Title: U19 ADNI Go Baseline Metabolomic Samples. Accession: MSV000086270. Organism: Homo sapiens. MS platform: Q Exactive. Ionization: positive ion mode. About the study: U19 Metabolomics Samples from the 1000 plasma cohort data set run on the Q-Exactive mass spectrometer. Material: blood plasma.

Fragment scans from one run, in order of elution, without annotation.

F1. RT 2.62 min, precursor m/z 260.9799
62.982 241, 80.948 203, 90.977 227, 125.936 231, 161.070 83, 171.043 75, 177.130 73, 181.023 999, 236.265 72, 260.980 140

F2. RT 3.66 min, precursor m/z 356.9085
64.947 45, 80.948 84, 82.945 111, 90.977 999, 164.921 87, 220.934 550, 221.938 64, 239.244 46, 288.921 166, 296.161 45

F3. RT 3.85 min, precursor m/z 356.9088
80.948 71, 82.946 64, 90.977 999, 96.922 54, 164.920 60, 220.934 621, 287.333 65, 288.921 247, 315.233 48, 344.303 48

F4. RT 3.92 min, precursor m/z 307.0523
50.969 66, 63.905 51, 67.982 57, 80.948 125, 90.977 451, 221.241 59, 263.062 144, 307.052 999

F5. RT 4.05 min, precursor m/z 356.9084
80.948 70, 90.977 999, 115.004 47, 125.151 46, 164.921 65, 167.013 52, 210.233 58, 220.934 674, 223.128 49, 288.921 195

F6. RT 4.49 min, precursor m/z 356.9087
80.948 157, 82.945 95, 90.977 999, 96.922 78, 106.950 49, 220.934 592, 256.055 53, 284.937 49, 288.921 285, 309.900 50

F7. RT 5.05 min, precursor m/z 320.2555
80.948 162, 82.945 45, 89.060 51, 90.977 106, 107.071 54, 107.967 90, 150.192 48, 238.967 49, 302.310 50, 320.255 999

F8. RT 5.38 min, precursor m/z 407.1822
80.948 90, 86.069 79, 90.977 979, 135.003 111, 158.964 197, 220.934 114, 221.001 74, 266.205 75, 334.253 78, 407.182 999

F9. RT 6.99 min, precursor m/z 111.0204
68.050 113, 69.045 157, 70.066 437, 83.061 157, 87.004 760, 88.005 999, 89.002 474, 96.010 143, 97.010 781, 98.008 386

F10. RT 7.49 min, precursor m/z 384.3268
79.073 47, 91.889 44, 92.053 153, 92.953 48, 135.981 54, 202.790 63, 249.826 53, 338.342 68, 384.329 999

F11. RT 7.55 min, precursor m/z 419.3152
57.071 479, 71.086 999, 85.102 380, 86.105 51, 149.023 931, 150.026 118, 173.122 45, 248.905 35, 250.733 35, 399.874 41

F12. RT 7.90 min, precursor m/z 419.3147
57.071 284, 71.086 593, 72.089 46, 85.102 354, 149.023 999, 150.027 92

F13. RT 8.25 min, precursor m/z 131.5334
88.005 999, 89.002 466, 97.010 499, 98.008 219, 100.014 48, 111.020 47, 115.964 425, 116.972 47, 117.960 180

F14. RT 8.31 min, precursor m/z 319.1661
64.978 29, 90.977 289, 106.951 20, 184.889 541, 250.914 16, 252.875 98, 278.151 27, 319.166 999

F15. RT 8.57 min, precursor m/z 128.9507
77.999 96, 86.007 60, 87.004 999, 96.010 106, 111.968 55, 113.964 763
